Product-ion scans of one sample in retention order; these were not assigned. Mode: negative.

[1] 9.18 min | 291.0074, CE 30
peak_mz = 129.0199,130.0154,131.0123,145.0285,166.9917,186.9971,207.0045,210.9818,217.0329,218.0311,227.0113,230.9883,245.0231,261.0397
Relative = 0.050,0.268,0.143,0.080,0.167,1.000,0.387,0.087,0.072,0.057,0.081,0.088,0.065,0.049

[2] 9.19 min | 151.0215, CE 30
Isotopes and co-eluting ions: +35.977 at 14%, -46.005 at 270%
peak_mz = 84.0959,86.9060,104.0196,105.0156,122.9501,131.0123
Relative = 0.106,0.083,0.150,1.000,0.120,0.263

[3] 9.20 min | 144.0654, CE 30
peak_mz = 55.7833,61.2995,85.6788,94.5283,108.2350
Relative = 0.879,0.895,1.000,0.986,0.969

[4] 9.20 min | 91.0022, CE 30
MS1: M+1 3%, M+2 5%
peak_mz = 72.9443
Relative = 1.000

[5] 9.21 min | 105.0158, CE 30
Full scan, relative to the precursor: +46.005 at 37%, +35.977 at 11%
peak_mz = 57.0729,64.9550,69.7854,70.7344,83.4435,95.9904,97.7153
Relative = 0.393,0.395,0.425,1.000,0.409,0.438,0.439

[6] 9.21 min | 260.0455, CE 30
peak_mz = 59.0120,87.0067,128.0238,129.0198,130.0166,131.0123,146.9863,154.9909,174.9973,187.0965,192.9899,195.0043,216.0381,217.0329,218.0311,220.9830,242.0352,243.0311,260.0465
Relative = 0.014,0.016,0.051,0.601,1.000,0.276,0.011,0.053,0.051,0.011,0.016,0.023,0.108,0.307,0.096,0.026,0.063,0.123,0.070

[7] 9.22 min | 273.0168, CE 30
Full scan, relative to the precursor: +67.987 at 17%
peak_mz = 54.0832,59.0125,63.0809,100.8978,101.0238,129.0199,130.0153,142.9910,144.0314,150.9982,169.0069,176.9078,189.0142,192.9899,208.9847,232.9858
Relative = 0.137,0.155,0.148,0.161,0.140,0.398,0.170,0.175,0.189,0.145,1.000,0.134,0.510,0.300,0.259,0.415

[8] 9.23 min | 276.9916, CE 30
peak_mz = 130.0165,131.0121,144.0315,145.0284,146.0108,162.9958,192.9897,193.9932,208.2359,212.9960,216.9905,218.0311,232.0474,233.0424,244.0293,258.0454,259.0391
Relative = 0.244,0.782,0.135,0.326,0.044,0.029,1.000,0.039,0.025,0.081,0.039,0.037,0.134,0.154,0.034,0.062,0.037

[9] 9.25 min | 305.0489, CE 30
peak_mz = 92.9947,130.0154,131.0123,154.9915,161.0010,172.0318,173.0269,174.0244,175.0194,181.0084,201.0132,218.0311,220.9830,224.9972,243.0308,244.0293,244.9830,261.0437,262.0386,286.0413,287.0393,288.0337
Relative = 0.043,0.172,0.136,0.093,0.051,0.059,0.360,1.000,0.472,0.175,0.139,0.051,0.126,0.044,0.063,0.064,0.060,0.132,0.127,0.076,0.450,0.462

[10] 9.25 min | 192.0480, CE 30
peak_mz = 58.9931,71.9900,74.0052,102.9472,105.0158,111.0064,128.9948,130.0167,131.0125,142.9910,170.9857,173.0011,175.1314,192.0474
Relative = 0.038,0.044,1.000,0.075,0.018,0.019,0.025,0.040,0.077,0.040,0.056,0.021,0.016,0.041

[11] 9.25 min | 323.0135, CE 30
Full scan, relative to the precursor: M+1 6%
peak_mz = 69.0922,72.9473,78.9574,94.1044,171.9099,178.9927,198.9985,219.0044,239.0134,242.9877,262.0990,302.3494
Relative = 0.081,0.093,0.134,0.080,0.079,0.194,1.000,0.539,0.098,0.079,0.078,0.085

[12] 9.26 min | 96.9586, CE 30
peak_mz = 78.9574,79.9555,81.0041,96.9584
Relative = 0.670,0.040,0.009,1.000

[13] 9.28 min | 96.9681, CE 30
peak_mz = 78.9574,79.9557,90.9493
Relative = 1.000,0.110,0.014

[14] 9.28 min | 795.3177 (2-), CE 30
peak_mz = 127.0494,145.0604,167.0450,210.0519,224.0685,240.0612,256.0946,259.8835,313.1155,378.1779,386.1349,422.1718,452.1827,663.2402,664.2350,671.2704,672.2635,675.2325,693.2423,694.2480,715.3105,839.3216
Relative = 0.119,0.501,0.341,0.155,0.175,0.251,0.289,0.091,0.216,0.095,0.198,0.149,0.203,0.403,0.161,1.000,0.280,0.095,0.582,0.168,0.178,0.341

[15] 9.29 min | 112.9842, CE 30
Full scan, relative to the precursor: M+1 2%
peak_mz = 67.9698,68.9943,83.9673,96.0654,112.9848
Relative = 0.016,1.000,0.016,0.015,0.037

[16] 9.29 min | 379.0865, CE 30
peak_mz = 71.9901,74.0052,75.0087,86.0229,98.0600,112.0025,117.0330,128.0344,139.0864,142.0501,143.0441,158.0598,179.0450,192.0475,193.0510,210.0894,224.1035,229.1351,254.0775,272.0864,304.0621
Relative = 0.030,0.951,0.010,0.011,0.033,0.011,0.019,0.025,0.023,0.124,0.037,0.029,0.014,1.000,0.059,0.016,0.014,0.083,0.020,0.038,0.013

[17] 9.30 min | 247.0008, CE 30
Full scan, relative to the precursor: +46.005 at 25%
peak_mz = 68.9943,92.9938,94.9936,112.9835,115.0189,130.0167,131.0123,173.0270,174.0226,176.9973,178.9927,201.0213,202.0172,203.0341,206.9875,216.0386,217.0325,218.0311,219.0269,220.0296,226.9918,246.9994
Relative = 0.336,0.178,0.237,0.520,0.435,0.199,0.148,0.221,0.265,1.000,0.071,0.219,0.363,0.103,0.172,0.076,0.466,0.696,0.128,0.076,0.142,0.191

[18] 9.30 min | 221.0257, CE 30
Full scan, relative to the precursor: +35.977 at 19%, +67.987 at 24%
peak_mz = 55.0291,67.0819,89.0034,92.9947,113.0008,123.9767,131.0123,137.0020,154.9915,157.0078,174.0222,175.0190,176.0185,180.9923,185.8743,191.0166
Relative = 0.090,0.072,0.321,0.088,0.123,0.071,0.177,0.161,0.263,0.096,0.346,1.000,0.144,0.087,0.149,0.102

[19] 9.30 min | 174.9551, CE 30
peak_mz = 111.0053,118.9646,146.9592,147.9648,154.9909,160.9758,174.9553
Relative = 0.019,0.095,1.000,0.016,0.058,0.032,0.106

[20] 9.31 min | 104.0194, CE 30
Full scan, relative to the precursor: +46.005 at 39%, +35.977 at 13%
peak_mz = 57.9089,58.5190,60.1841,63.7264,63.9523,69.4312,72.0944,76.7432,94.7580
Relative = 0.584,0.594,0.554,0.623,0.585,0.572,1.000,0.584,0.612

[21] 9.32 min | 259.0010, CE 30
peak_mz = 59.0125,87.0075,128.0238,129.0199,130.0154,131.0123,146.9373,154.9917,155.1069,155.9957,161.8453,170.9857,174.9975,195.0043,198.9824,215.0421,216.0382,217.0326,218.9869,238.9923,241.0379,242.0349
Relative = 0.066,0.044,0.174,1.000,0.731,0.069,0.042,0.285,0.062,0.033,0.039,0.056,0.499,0.127,0.111,0.043,0.285,0.200,0.071,0.058,0.059,0.130

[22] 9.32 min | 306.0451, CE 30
peak_mz = 65.0928,130.0167,131.0119,137.0704,173.0270,174.0241,175.0190,181.0061,201.0132,218.0311,220.9861,224.9972,229.1342,243.0308,244.0257,245.0231,261.0437,262.0386,263.0352,287.0389,288.0336,289.0333
Relative = 0.032,0.121,0.285,0.037,0.104,0.924,1.000,0.059,0.059,0.070,0.072,0.042,0.225,0.045,0.120,0.060,0.043,0.202,0.143,0.256,0.769,0.232

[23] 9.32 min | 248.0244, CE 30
peak_mz = 68.9943,92.9947,102.0036,112.9839,115.0190,130.0167,131.0123,173.0270,174.0246,175.0192,176.9969,188.9969,201.0213,202.0172,203.0143,206.9875,209.0047,217.0338,218.0311,219.0267,221.0267,226.9918
Relative = 0.113,0.087,0.085,0.327,0.170,0.158,0.173,0.105,0.322,0.307,0.460,0.076,0.115,0.471,0.288,0.084,0.082,0.231,1.000,0.444,0.075,0.080

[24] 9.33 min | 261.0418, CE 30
peak_mz = 129.0198,130.0167,131.0123,154.9915,216.0386,217.0327,218.0308,219.0262,220.9830,242.0354,243.0306,244.0291,261.0430
Relative = 0.268,1.000,0.629,0.016,0.018,0.162,0.242,0.041,0.014,0.019,0.096,0.088,0.099

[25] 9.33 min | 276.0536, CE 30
peak_mz = 96.0600,120.9902,129.0199,130.0166,131.0121,143.9118,144.0312,145.0284,146.0108,187.8195,192.9897,224.8468,231.0482,232.0478,233.0414,244.0257,245.0231,258.0454,276.0550
Relative = 0.030,0.044,0.055,0.628,0.937,0.030,0.312,0.491,0.046,0.031,1.000,0.033,0.040,0.286,0.166,0.037,0.058,0.083,0.091

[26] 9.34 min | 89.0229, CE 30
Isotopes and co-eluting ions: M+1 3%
peak_mz = 54.0937,57.1454,59.0120,60.6192,70.9692,89.0233
Relative = 0.024,0.029,0.032,0.026,0.099,1.000

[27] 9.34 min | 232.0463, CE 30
peak_mz = 59.0125,72.9910,83.0488,87.0052,100.0078,101.0029,102.0038,102.9998,116.9274,130.9910,146.0811,164.9957,169.0075,171.1024,182.9856,189.0166,190.9940,192.9899,204.9881,210.9818,212.9960,232.0475
Relative = 0.043,0.034,0.045,0.087,0.038,0.143,0.172,0.064,0.038,0.056,0.045,0.049,0.037,0.125,0.046,0.053,0.040,0.048,0.042,0.059,0.048,1.000

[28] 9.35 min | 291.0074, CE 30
peak_mz = 129.0199,130.0167,131.0121,145.0285,166.9917,186.9971,188.0028,207.0041,218.0311,227.0113,230.9883,244.0293,251.1377
Relative = 0.041,0.214,0.225,0.063,0.138,1.000,0.055,0.443,0.073,0.116,0.096,0.057,0.037

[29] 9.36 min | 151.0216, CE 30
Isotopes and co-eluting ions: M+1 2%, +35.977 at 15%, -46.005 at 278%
peak_mz = 104.0196,105.0158,107.0486,110.9620,122.9501,130.0153,131.0123,139.1658
Relative = 0.117,1.000,0.107,0.105,0.117,0.096,0.217,0.094

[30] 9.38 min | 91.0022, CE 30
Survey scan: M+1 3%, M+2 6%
peak_mz = 52.4729,52.7346,53.4875,72.0718,78.4343,79.6608
Relative = 0.643,0.642,0.667,1.000,0.625,0.644

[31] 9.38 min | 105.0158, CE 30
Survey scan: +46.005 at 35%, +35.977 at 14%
peak_mz = 50.9150,54.0915,57.6241,71.1641
Relative = 0.483,0.430,0.400,1.000

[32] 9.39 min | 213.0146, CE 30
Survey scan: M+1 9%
peak_mz = 166.9917,168.9888,169.1222,173.0011,184.8521,192.9898,197.9904,198.9931,213.0135
Relative = 0.025,0.417,0.070,0.031,0.022,0.410,1.000,0.027,0.523

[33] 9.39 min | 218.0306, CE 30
peak_mz = 86.0086,87.0051,112.9837,130.0153,131.0123,132.9887,154.9915,170.9857,172.0275,173.0246,178.9927,198.9824,200.0199,201.0159,218.0311
Relative = 0.022,0.069,0.008,0.008,0.008,0.007,0.005,0.007,0.014,0.020,0.006,0.014,0.020,0.010,1.000

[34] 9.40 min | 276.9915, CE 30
peak_mz = 54.0051,102.0027,130.0153,131.0124,144.0314,145.0284,146.0108,147.0066,190.9940,192.9875,193.9932,212.9960,216.9905,218.2083,220.1008,229.8801,232.0473,233.0435,245.0231,256.9832,258.0415,259.0391
Relative = 0.019,0.021,0.233,0.696,0.090,0.294,0.031,0.025,0.025,1.000,0.036,0.067,0.029,0.020,0.019,0.020,0.106,0.153,0.022,0.025,0.031,0.038

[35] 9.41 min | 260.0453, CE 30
peak_mz = 128.0231,129.0198,130.0166,131.0122,150.9999,154.9914,174.9977,195.0043,216.0384,217.0329,218.0307,220.9830,242.0346,243.0308,260.0453
Relative = 0.049,0.598,1.000,0.257,0.013,0.068,0.050,0.013,0.082,0.238,0.106,0.039,0.058,0.126,0.060

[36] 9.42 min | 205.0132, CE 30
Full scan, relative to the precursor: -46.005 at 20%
peak_mz = 116.9946,120.9890,130.0167,131.0123,149.0220,158.0109,159.0084,160.0135,161.0223,164.9953,174.0243,175.0192,185.0024
Relative = 0.013,0.011,0.120,0.258,0.011,0.390,1.000,0.013,0.021,0.049,0.020,0.025,0.021

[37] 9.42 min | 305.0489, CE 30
peak_mz = 71.9616,129.0199,130.0168,131.0123,154.9915,161.0010,173.0266,174.0241,175.0190,181.0085,201.0132,218.0311,220.9837,224.9972,243.0308,244.0293,245.0049,261.0437,262.0386,286.0413,287.0394,288.0327
Relative = 0.047,0.052,0.164,0.123,0.086,0.038,0.370,1.000,0.429,0.153,0.111,0.036,0.142,0.048,0.074,0.093,0.041,0.089,0.154,0.135,0.537,0.424

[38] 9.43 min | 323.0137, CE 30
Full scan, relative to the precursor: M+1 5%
peak_mz = 96.0091,96.9683,178.9905,198.9983,219.0053,239.0098,242.9877,262.9948
Relative = 0.057,0.062,0.171,1.000,0.491,0.193,0.100,0.137

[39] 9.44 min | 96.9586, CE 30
peak_mz = 69.0187,78.9574,79.9556,96.9584
Relative = 0.008,0.606,0.055,1.000

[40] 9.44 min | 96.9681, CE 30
peak_mz = 78.9574,79.9557,87.0090
Relative = 1.000,0.097,0.012

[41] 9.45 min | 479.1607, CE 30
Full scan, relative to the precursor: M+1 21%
peak_mz = 72.9449,127.0495,128.0349,145.0599,171.0409,226.9951,229.1348,255.1140,283.1416,297.7745,305.2676,339.9269,346.1396,401.1827
Relative = 0.103,0.765,0.441,1.000,0.408,0.091,0.178,0.254,0.439,0.100,0.091,0.097,0.091,0.552

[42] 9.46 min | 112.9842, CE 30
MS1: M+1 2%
peak_mz = 62.8019,68.9943,71.4720,71.8645,85.1286,90.4072,112.9837
Relative = 0.014,1.000,0.015,0.022,0.015,0.015,0.042

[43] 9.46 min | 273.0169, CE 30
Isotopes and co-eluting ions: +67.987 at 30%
peak_mz = 59.0125,72.9479,83.0236,91.0539,92.9947,117.0330,129.0199,130.0153,137.0705,138.9341,144.0314,149.0013,158.1372,169.0080,170.9879,189.0142,208.9847,212.9960,229.1348,230.0522,232.9858,252.9901
Relative = 0.238,0.168,0.198,0.408,0.167,0.247,0.228,0.311,0.434,0.126,0.172,0.134,0.137,1.000,0.134,0.561,0.237,0.216,0.504,0.209,0.462,0.151

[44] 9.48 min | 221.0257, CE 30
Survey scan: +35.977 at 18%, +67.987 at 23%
peak_mz = 89.0034,113.0008,130.0153,131.0123,137.0005,154.9915,157.0078,159.0807,160.9836,174.0243,175.0191,176.0185,177.0910,180.9899,191.0141
Relative = 0.256,0.090,0.070,0.209,0.109,0.262,0.066,0.102,0.077,0.280,1.000,0.080,0.114,0.146,0.086

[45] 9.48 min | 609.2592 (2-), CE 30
peak_mz = 164.0709,186.1245,205.0711,215.0840,221.0921,235.8762,243.1458,251.1037,257.0927,301.0817,302.0853,313.0854,319.0906,331.0912,356.2321,402.2159,427.2675,459.2414,611.3398,629.3477,630.3517,631.3451
Relative = 0.096,0.087,0.131,0.072,0.040,0.047,0.054,0.048,0.112,1.000,0.088,0.132,0.048,0.340,0.052,0.071,0.323,0.087,0.043,0.788,0.201,0.048

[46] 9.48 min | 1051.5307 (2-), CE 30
peak_mz = 243.1097,255.1102,273.1202,875.4568,875.9501,876.4609,881.4603,881.9541,882.4543,884.4721,884.9670,890.4631,890.9658,891.4459,899.4523,899.9641,973.4742,1028.0081,1036.5387,1037.0115,1781.9293,1782.9119
Relative = 0.794,0.174,0.236,0.584,0.519,0.138,0.217,0.266,0.140,0.178,0.150,1.000,0.876,0.330,0.286,0.249,0.122,0.118,0.123,0.186,0.297,0.246

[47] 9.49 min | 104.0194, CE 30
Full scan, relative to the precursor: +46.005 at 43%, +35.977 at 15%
peak_mz = 53.3505,76.2722,77.3035,84.0257,86.7785,93.5775,95.3849
Relative = 0.985,1.000,0.984,0.891,0.942,0.948,0.947

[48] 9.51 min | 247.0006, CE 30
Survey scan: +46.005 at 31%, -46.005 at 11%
peak_mz = 68.9944,92.9947,94.9938,112.9835,115.0193,129.0199,130.0167,131.0123,173.0270,174.0221,176.9972,201.0213,202.0171,203.0341,206.9875,216.0386,217.0327,218.0312,219.0269,220.0296,226.9918,247.0001
Relative = 0.315,0.158,0.195,0.531,0.476,0.076,0.185,0.131,0.179,0.324,1.000,0.214,0.333,0.083,0.152,0.078,0.427,0.667,0.110,0.063,0.135,0.269

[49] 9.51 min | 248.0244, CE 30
peak_mz = 68.9943,92.9947,94.9938,102.9998,112.9837,115.0190,130.0167,131.0123,164.9957,173.0270,174.0241,175.0190,176.9970,178.9927,201.0213,202.0197,203.0156,206.9875,217.0363,218.0311,219.0268,226.9951
Relative = 0.156,0.124,0.114,0.085,0.381,0.159,0.155,0.241,0.111,0.163,0.533,0.365,0.528,0.088,0.101,0.585,0.371,0.099,0.257,1.000,0.699,0.176

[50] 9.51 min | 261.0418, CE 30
peak_mz = 125.0958,128.0234,129.0198,130.0166,131.0123,154.9910,169.0867,187.0965,188.1007,216.0387,217.0327,218.0309,219.0271,220.9830,242.0341,243.0308,244.0260,261.0435
Relative = 0.241,0.011,0.234,1.000,0.609,0.018,0.024,0.564,0.028,0.025,0.164,0.267,0.036,0.015,0.018,0.095,0.081,0.087

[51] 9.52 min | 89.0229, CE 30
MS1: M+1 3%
peak_mz = 54.7575,59.0125,70.4271,71.9981,74.1825,75.3233,89.0233
Relative = 0.027,0.053,0.150,0.033,0.031,0.029,1.000

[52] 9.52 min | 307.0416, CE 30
peak_mz = 82.0155,83.0237,91.0539,98.0230,115.0493,117.0331,128.0526,131.0123,134.0602,137.0705,158.0596,174.0231,175.0193,229.1348,230.1384,233.0934
Relative = 0.027,0.067,0.169,0.103,0.029,0.041,0.019,0.011,0.042,0.182,0.043,0.014,0.031,1.000,0.083,0.038

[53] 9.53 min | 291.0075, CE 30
peak_mz = 78.9581,87.8847,129.0199,130.0152,131.0120,145.0285,166.9917,186.9972,188.0003,207.0048,210.9818,217.0329,218.0280,227.0113,230.9883,243.0272,244.0293,245.0267,250.9943,262.0386
Relative = 0.034,0.031,0.077,0.240,0.218,0.089,0.127,1.000,0.045,0.424,0.088,0.034,0.070,0.086,0.091,0.035,0.052,0.061,0.077,0.034

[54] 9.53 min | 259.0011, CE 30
peak_mz = 128.0236,129.0199,130.0167,131.0123,154.9916,155.1069,155.9938,174.9975,192.9874,195.0043,198.9824,215.0421,216.0388,217.0322,218.9869,241.0379,242.0346
Relative = 0.224,1.000,0.792,0.091,0.368,0.090,0.033,0.420,0.041,0.109,0.061,0.044,0.296,0.247,0.069,0.055,0.201

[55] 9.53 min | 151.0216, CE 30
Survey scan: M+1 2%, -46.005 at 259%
peak_mz = 70.9703,81.8902,92.9267,104.0196,105.0157,130.9924
Relative = 0.292,0.103,0.110,0.120,1.000,0.327

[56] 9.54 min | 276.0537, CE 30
peak_mz = 129.0199,130.0166,131.0122,144.0313,145.0285,192.9874,212.9960,219.9769,231.0516,232.0476,233.0429,258.0454,276.0550
Relative = 0.064,0.621,1.000,0.309,0.477,0.666,0.036,0.024,0.039,0.255,0.171,0.054,0.058

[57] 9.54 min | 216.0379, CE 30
peak_mz = 51.9551,59.0125,69.8917,72.9432,85.0125,86.0085,87.0052,108.9855,112.9586,125.0839,130.0153,131.0123,144.9904,152.9959,166.9917,169.1222,176.9971,194.9863,197.0006,199.0224,216.0385
Relative = 0.027,0.025,0.024,0.027,0.044,0.107,0.042,0.023,0.027,0.025,0.046,0.030,0.027,0.033,0.032,0.028,0.047,0.055,0.063,0.066,1.000

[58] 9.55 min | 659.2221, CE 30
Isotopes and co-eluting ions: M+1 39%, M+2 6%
peak_mz = 80.0065,137.0705,229.1348,230.1382,234.8726,268.1587,273.1248,307.1123,511.2938
Relative = 0.028,0.039,1.000,0.089,0.047,0.031,0.081,0.107,0.037

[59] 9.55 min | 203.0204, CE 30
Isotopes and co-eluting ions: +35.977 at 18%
peak_mz = 116.9946,129.0197,130.0166,131.0120,154.9915,156.0197,157.0152,158.0108,160.0269,173.0270,174.0221,182.9881
Relative = 0.028,0.064,0.192,0.038,0.011,0.015,0.369,1.000,0.016,0.020,0.043,0.052

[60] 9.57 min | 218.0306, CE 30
peak_mz = 86.0085,87.0051,130.0153,131.0123,144.0314,145.0285,170.9857,172.0275,173.0242,178.9927,198.9984,200.0194,201.0159,218.0311
Relative = 0.022,0.068,0.009,0.010,0.011,0.008,0.009,0.018,0.026,0.012,0.012,0.017,0.014,1.000

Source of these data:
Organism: Homo sapiens
Acquired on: Agilent 6545 QTOF
Preparation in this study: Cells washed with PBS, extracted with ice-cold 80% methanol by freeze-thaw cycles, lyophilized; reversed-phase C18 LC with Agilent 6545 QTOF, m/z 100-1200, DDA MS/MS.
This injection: extract: 80% methanol; strain: MDA-MB-231; material: breast cancer cells; genotype: KDM2B knockdown (shKDM2B); chromatography: Reversed phase; Agilent InfityLab Poroshell 120 SB-C18 (100 x 2.1mm, 2.7um)
Study: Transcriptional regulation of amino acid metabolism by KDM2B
